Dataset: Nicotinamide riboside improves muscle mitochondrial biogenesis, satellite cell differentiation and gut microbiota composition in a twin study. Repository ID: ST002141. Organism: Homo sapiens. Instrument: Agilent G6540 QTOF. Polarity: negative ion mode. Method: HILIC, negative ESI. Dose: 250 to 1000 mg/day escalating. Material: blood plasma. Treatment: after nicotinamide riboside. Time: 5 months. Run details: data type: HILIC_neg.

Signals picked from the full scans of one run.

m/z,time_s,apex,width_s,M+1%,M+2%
613.003,604,8.0e2,24,-,-
374.992,604,7.9e2,11,-,-
320.997,604,7.7e2,13,-,-
546.996,604,7.9e2,10,-,-
300.994,606,7.8e2,23,-,-
464.994,606,9.4e2,9,-,-
452.997,606,9.1e2,10,-,-
318.984,607,8.6e2,9,-,-
450.995,607,8.1e2,23,-,-
529.001,608,7.9e2,31,-,-
304.988,608,7.9e2,5,-,-
511.003,608,7.8e2,17,-,-
605.006,608,7.8e2,8,-,-
456.995,609,9.6e2,16,-,-
494.996,609,8.9e2,4,-,-
522.994,609,8.5e2,34,-,-
390.998,609,1.0e3,20,-,-
506.996,609,7.9e2,29,-,-
388.999,610,8.6e2,10,-,-
430.996,611,8.6e2,26,-,-
547.004,611,7.9e2,14,-,-
701.007,611,7.7e2,7,-,-
488.989,612,8.4e2,7,-,-
358.996,612,9.6e2,34,-,-
582.996,612,8.0e2,31,-,-
622.997,614,8.4e2,23,-,-
471.010,614,8.2e2,6,-,-
420.995,614,7.8e2,8,-,-
549.002,614,8.2e2,20,-,-
438.994,614,8.1e2,12,-,-
226.994,615,9.9e2,37,-,-
563.003,615,8.4e2,8,-,-
432.996,616,8.6e2,39,-,-
418.991,617,9.6e2,5,-,-
505.003,617,8.8e2,6,-,-
466.996,617,8.7e2,8,-,-
380.998,617,1.0e3,12,-,-
306.995,617,8.5e2,3,-,-
374.988,617,7.9e2,13,-,-
410.990,618,8.6e2,26,-,-
374.993,619,1.1e3,5,-,-
437.000,619,8.3e2,9,-,-
268.985,619,9.5e2,17,-,-
180.988,619,8.2e2,23,-,-
344.983,620,1.1e3,18,-,-
426.987,620,1.0e3,12,-,-
504.995,620,7.7e2,4,-,-
324.994,620,7.6e2,11,-,-
314.991,620,8.4e2,21,-,-
358.991,621,8.5e2,5,-,-
513.002,622,8.8e2,28,-,-
516.995,622,8.3e2,24,-,-
119.036,622,1.1e3,10,-,-
713.010,623,8.2e2,15,-,-
488.997,623,7.8e2,13,-,-
392.985,624,7.8e2,7,-,-
601.011,624,7.7e2,4,-,-
254.989,625,7.7e2,11,-,-
454.999,625,8.7e2,13,-,-
610.995,625,8.1e2,11,-,-
352.995,626,7.9e2,10,-,-
130.992,627,9.9e2,25,-,-
503.001,628,8.0e2,3,-,-
408.994,628,9.7e2,13,-,-
454.993,628,8.4e2,19,-,-
226.996,628,7.9e2,9,-,-
697.007,628,7.7e2,6,-,-
350.992,629,9.2e2,34,-,-
344.989,629,8.9e2,10,-,-
400.994,629,8.2e2,30,-,-
339.005,630,8.3e2,10,-,-
532.997,630,1.1e3,26,-,-
438.996,630,9.3e2,6,-,-
368.985,630,9.0e2,6,-,-
600.993,630,8.0e2,5,-,-
180.974,631,9.3e2,18,-,-
417.000,631,8.5e2,10,-,-
154.974,631,7.7e2,13,-,-
418.990,631,8.7e2,13,-,-
324.992,631,8.0e2,13,-,-
485.001,631,8.0e2,9,-,-
450.993,632,8.2e2,15,-,-
452.997,632,7.9e2,9,-,-
596.998,633,8.6e2,17,-,-
595.002,634,8.5e2,13,-,-
390.996,634,8.1e2,11,-,-
534.997,634,9.0e2,28,-,-
601.002,634,8.6e2,18,-,-
423.001,635,8.7e2,25,-,-
528.997,635,7.8e2,17,-,-
547.000,636,8.3e2,13,-,-
613.005,636,8.2e2,10,-,-
466.996,636,9.1e2,18,-,-
536.998,636,8.1e2,10,-,-
468.996,637,9.3e2,10,-,-
368.980,637,8.2e2,5,-,-
549.000,637,8.0e2,15,-,-
573.001,637,7.9e2,13,-,-
180.974,637,8.9e2,7,-,-
492.992,637,8.5e2,9,-,-
391.001,637,8.2e2,6,-,-
576.989,637,7.9e2,14,-,-
524.994,637,7.9e2,15,-,-
452.995,637,7.7e2,9,-,-
374.993,638,1.0e3,12,-,-
368.992,638,8.7e2,37,-,-
550.989,638,7.8e2,9,-,-
522.991,638,7.8e2,9,-,-
470.995,639,8.9e2,36,-,-
340.997,639,7.8e2,4,-,-
384.993,639,7.9e2,21,-,-
488.999,641,7.9e2,7,-,-
326.991,644,1.1e3,22,-,-
472.997,645,1.1e3,26,-,-
570.997,648,8.5e2,12,-,-
450.992,648,8.2e2,8,-,-
370.996,648,8.5e2,26,-,-
474.987,649,9.3e2,9,-,-
338.995,649,8.2e2,5,-,-
508.987,649,7.6e2,3,-,-
362.990,650,8.9e2,13,-,-
568.997,650,8.8e2,6,-,-
517.003,650,8.7e2,5,-,-
396.997,650,7.9e2,4,-,-
436.991,650,8.4e2,6,-,-
336.990,650,8.2e2,9,-,-
494.987,650,8.1e2,13,-,-
341.002,651,1.0e3,14,-,-
410.990,652,1.1e3,3,-,-
378.986,652,9.9e2,5,-,-
486.991,652,9.8e2,9,-,-
604.999,652,7.8e2,37,-,-
376.989,653,1.1e3,19,-,-
470.999,653,9.6e2,7,-,-
228.990,653,8.3e2,8,-,-
729.010,653,1.0e3,6,-,-
310.994,653,8.9e2,4,-,-
526.994,653,8.7e2,16,-,-
532.997,653,8.1e2,14,-,-
513.001,653,7.9e2,11,-,-
610.996,654,8.9e2,5,-,-
662.992,654,8.4e2,4,-,-
733.008,654,8.1e2,5,-,-
632.991,655,1.1e3,7,-,-
602.999,655,9.8e2,12,-,-
673.005,655,8.3e2,13,-,-
658.998,655,8.0e2,4,-,-
370.995,655,7.7e2,4,-,-
440.996,655,1.2e3,20,-,-
402.989,655,1.0e3,7,-,-
376.997,655,1.0e3,4,-,-
462.999,655,9.5e2,13,-,-
478.997,655,9.1e2,4,-,-
757.005,656,8.7e2,12,-,-
420.999,656,8.5e2,10,-,-
622.997,656,1.1e3,12,-,-
542.999,656,1.1e3,13,-,-
457.000,657,1.1e3,7,-,-
240.992,657,8.8e2,10,-,-
994.939,657,8.6e2,10,-,-
614.995,657,8.4e2,14,-,-
600.994,658,1.2e3,10,-,-
740.994,658,1.1e3,4,-,-
640.996,658,9.9e2,24,-,-
736.998,658,9.4e2,28,-,-
413.004,658,9.2e2,6,-,-
723.001,658,8.9e2,21,-,-
572.994,658,8.8e2,21,-,-
835.009,658,8.6e2,15,-,-
596.996,658,8.5e2,4,-,-
304.985,658,7.9e2,6,-,-
312.993,658,1.0e3,12,-,-
236.980,658,1.0e3,36,-,-
324.995,658,1.0e3,12,-,-
620.996,658,9.4e2,15,-,-
262.993,658,8.9e2,13,-,-
621.004,659,9.6e2,7,-,-
446.993,659,9.4e2,18,-,-
601.003,659,9.3e2,15,-,-
725.000,659,9.1e2,13,-,-
663.002,659,8.8e2,23,-,-
592.993,659,8.6e2,13,-,-
751.003,659,8.5e2,10,-,-
442.988,659,8.5e2,14,-,-
977.003,659,7.8e2,3,-,-
302.989,659,1.1e3,35,-,-
552.992,659,1.0e3,12,-,-
486.995,659,1.0e3,12,-,-
582.991,659,9.8e2,4,-,-
478.994,659,9.5e2,9,-,-
512.994,659,9.4e2,6,-,-
272.997,659,9.2e2,9,-,-
306.995,659,8.5e2,12,-,-
242.990,659,8.2e2,14,-,-
907.006,659,7.6e2,13,-,-
448.996,660,1.2e3,32,-,-
619.002,660,1.1e3,21,-,-
444.986,660,1.1e3,14,-,-
568.999,660,1.0e3,18,-,-
291.004,660,1.0e3,6,-,-
827.007,660,9.8e2,20,-,-
398.992,660,9.1e2,4,-,-
508.990,660,8.9e2,7,-,-
518.989,660,8.3e2,4,-,-
666.993,660,7.9e2,20,-,-
755.004,660,7.9e2,20,-,-
917.010,660,7.9e2,20,-,-
883.001,660,7.7e2,9,-,-
316.990,661,1.0e3,26,-,-
570.999,661,1.0e3,18,-,-
520.997,661,9.2e2,20,-,-
526.992,661,8.9e2,6,-,-
823.005,661,8.9e2,35,-,-
613.003,661,1.2e3,12,-,-
546.997,661,1.1e3,17,-,-
492.997,661,9.6e2,16,-,-
713.006,661,9.5e2,9,-,-
638.995,661,8.8e2,21,-,-
678.997,661,8.6e2,5,-,-
623.001,661,8.1e2,5,-,-
749.006,661,8.0e2,10,-,-
704.997,662,1.1e3,10,-,-
274.995,662,1.1e3,15,-,-
342.992,662,9.6e2,13,-,-
292.987,662,9.5e2,15,-,-
480.997,662,9.2e2,9,-,-
332.999,662,7.7e2,4,-,-
488.995,663,1.2e3,15,-,-
422.995,663,1.1e3,23,-,-
606.998,663,1.1e3,28,-,-
677.001,663,9.6e2,23,-,-
616.995,663,9.6e2,18,-,-
641.008,663,9.5e2,4,-,-
286.987,663,8.0e2,5,-,-
476.998,663,1.2e3,10,-,-
709.002,663,1.0e3,25,-,-
696.992,663,9.9e2,9,-,-
256.989,663,9.8e2,11,-,-
352.990,663,8.9e2,5,-,-
405.004,663,8.9e2,6,-,-
759.005,663,8.3e2,17,-,-
833.009,663,7.8e2,16,-,-
628.999,664,1.1e3,55,-,-
602.993,664,1.0e3,9,-,-
554.997,664,1.0e3,18,-,-
403.002,664,9.1e2,6,-,-
672.995,664,8.8e2,11,-,-
675.007,664,8.2e2,4,-,-
847.014,664,8.0e2,10,-,-
546.998,664,1.2e3,50,-,-
649.000,664,1.1e3,18,-,-
450.994,664,1.0e3,15,-,-
853.006,664,9.9e2,31,-,-
925.012,664,9.5e2,7,-,-
415.000,665,1.2e3,18,-,-
717.005,665,1.0e3,18,-,-
753.002,665,1.0e3,12,-,-
420.996,665,1.0e3,7,-,-
228.993,665,1.0e3,5,-,-
733.009,665,9.9e2,7,-,-
857.008,665,9.4e2,4,-,-
669.003,666,1.2e3,60,-,-
366.994,666,1.0e3,15,-,-
773.004,666,1.0e3,78,-,-
743.003,666,8.9e2,21,-,-
799.001,666,8.7e2,17,70,-
260.997,666,8.7e2,26,-,-
959.009,666,8.6e2,42,-,-
609.005,666,8.6e2,5,-,-
688.998,666,8.6e2,21,-,-
716.995,666,8.4e2,13,-,-
737.011,666,8.0e2,5,-,-
370.998,666,1.2e3,10,-,-
683.002,666,9.6e2,5,-,-
388.996,666,9.5e2,7,-,-
526.998,666,9.5e2,10,-,-
312.993,666,9.3e2,9,-,-
488.989,666,9.1e2,2,-,-
750.998,666,8.8e2,7,-,-
721.000,666,8.8e2,33,-,-
650.995,666,8.7e2,4,-,-
282.984,666,8.2e2,5,-,-
903.007,666,7.9e2,30,-,-
767.005,667,1.1e3,18,39,-
180.990,667,1.1e3,41,-,-
320.998,667,1.0e3,18,-,-
711.004,667,9.6e2,7,-,-
402.993,667,8.9e2,6,-,-
656.997,667,8.8e2,17,-,-
951.004,667,8.2e2,35,-,-
254.990,667,8.2e2,13,-,-
240.993,667,8.1e2,6,-,-
400.993,667,1.2e3,21,-,-
536.996,667,1.1e3,6,-,-
564.999,667,1.1e3,9,-,-
725.004,667,1.1e3,51,-,-
697.000,667,1.0e3,6,-,-
449.000,667,9.5e2,7,-,-
677.007,667,8.4e2,4,-,-
889.015,667,8.1e2,4,-,-
362.990,668,1.0e3,12,-,-
505.004,668,1.0e3,8,-,-
678.998,668,1.0e3,12,-,-
621.002,668,9.9e2,6,-,-
348.995,668,9.8e2,4,-,-
771.004,668,8.6e2,24,-,-
831.005,668,8.3e2,26,-,-
454.994,669,1.2e3,4,-,-
544.993,669,1.1e3,6,-,-
765.005,669,1.1e3,20,-,-
1033.992,669,9.3e2,22,-,-
618.994,669,8.2e2,3,-,-
354.994,669,1.1e3,16,-,-
560.999,669,1.0e3,27,-,-
339.000,669,1.0e3,6,-,-
342.990,669,1.0e3,8,-,-
715.009,669,9.8e2,17,-,-
811.004,669,9.4e2,34,-,-
364.992,669,8.9e2,11,-,-
873.005,669,8.1e2,23,-,-
372.992,670,1.1e3,5,-,-
456.994,670,1.1e3,17,-,-
573.001,670,1.1e3,13,-,-
528.997,670,1.1e3,23,-,-
392.987,670,1.0e3,4,-,-
929.008,670,9.2e2,20,-,-
844.998,670,7.6e2,10,-,-
380.998,670,1.1e3,6,-,-
777.004,670,1.0e3,79,-,-
310.994,670,9.9e2,18,-,-
757.003,670,9.1e2,21,-,-
288.999,670,7.9e2,9,-,-
820.998,670,7.7e2,15,-,-
701.001,671,1.2e3,56,-,-
466.999,671,1.2e3,22,-,-
632.997,671,1.2e3,31,-,-
250.991,671,9.4e2,7,-,-
707.002,671,9.1e2,34,-,-
907.006,671,7.7e2,11,-,-
460.993,672,1.2e3,15,-,-
567.004,672,1.1e3,4,-,-
558.995,672,1.1e3,16,-,-
754.997,672,1.1e3,16,-,-
848.995,672,1.1e3,7,-,-
518.997,672,9.7e2,21,-,-
783.007,672,9.6e2,39,-,-
791.002,672,8.7e2,20,-,-
817.001,672,8.5e2,31,-,-
879.008,672,8.3e2,22,-,-
968.009,672,8.1e2,24,-,-
883.006,672,7.7e2,10,-,-
442.993,672,1.2e3,38,-,-
478.992,672,1.2e3,11,-,-
605.000,672,1.2e3,21,-,-
553.003,672,1.1e3,4,-,-
384.994,672,1.1e3,26,-,-
511.002,672,1.1e3,4,-,-
735.004,672,1.0e3,45,-,-
787.003,672,9.7e2,38,-,-
738.995,672,9.5e2,9,-,-
113.989,672,9.3e2,30,-,-
392.993,673,1.1e3,5,-,-
731.002,673,1.1e3,42,-,-
468.996,673,1.1e3,27,-,-
651.007,673,9.7e2,8,-,-
274.993,673,9.5e2,3,-,-
718.997,673,8.8e2,22,-,-
843.001,673,8.3e2,4,-,-
877.005,673,7.9e2,39,-,-
348.997,674,1.1e3,3,-,-
530.995,674,1.1e3,28,-,-
659.006,674,1.1e3,11,-,-
428.997,674,1.1e3,20,-,-
623.001,674,1.1e3,19,-,-
320.997,674,1.1e3,7,-,-
340.995,674,1.1e3,10,-,-
572.993,674,1.0e3,4,-,-
803.004,674,9.6e2,20,-,-
703.001,674,8.8e2,38,-,-
550.998,674,1.2e3,31,-,-
681.001,674,1.2e3,35,-,-
600.995,674,1.1e3,13,-,-
690.998,674,1.1e3,26,-,-
452.991,674,1.1e3,9,-,-
607.001,674,9.9e2,9,-,-
819.009,674,8.4e2,7,-,-
841.003,674,8.3e2,26,-,-
292.987,675,1.1e3,24,-,-
687.000,675,1.0e3,29,-,-
352.996,675,1.0e3,4,-,-
758.998,675,9.3e2,21,-,-
677.006,675,9.2e2,2,-,-
851.003,675,8.7e2,28,-,-
266.990,675,8.7e2,9,-,-
744.996,675,8.5e2,6,-,-
975.007,675,8.3e2,39,-,-
1037.025,675,7.7e2,4,-,-
396.992,675,1.1e3,5,-,-
663.007,675,9.4e2,6,-,-
705.011,675,9.4e2,6,-,-
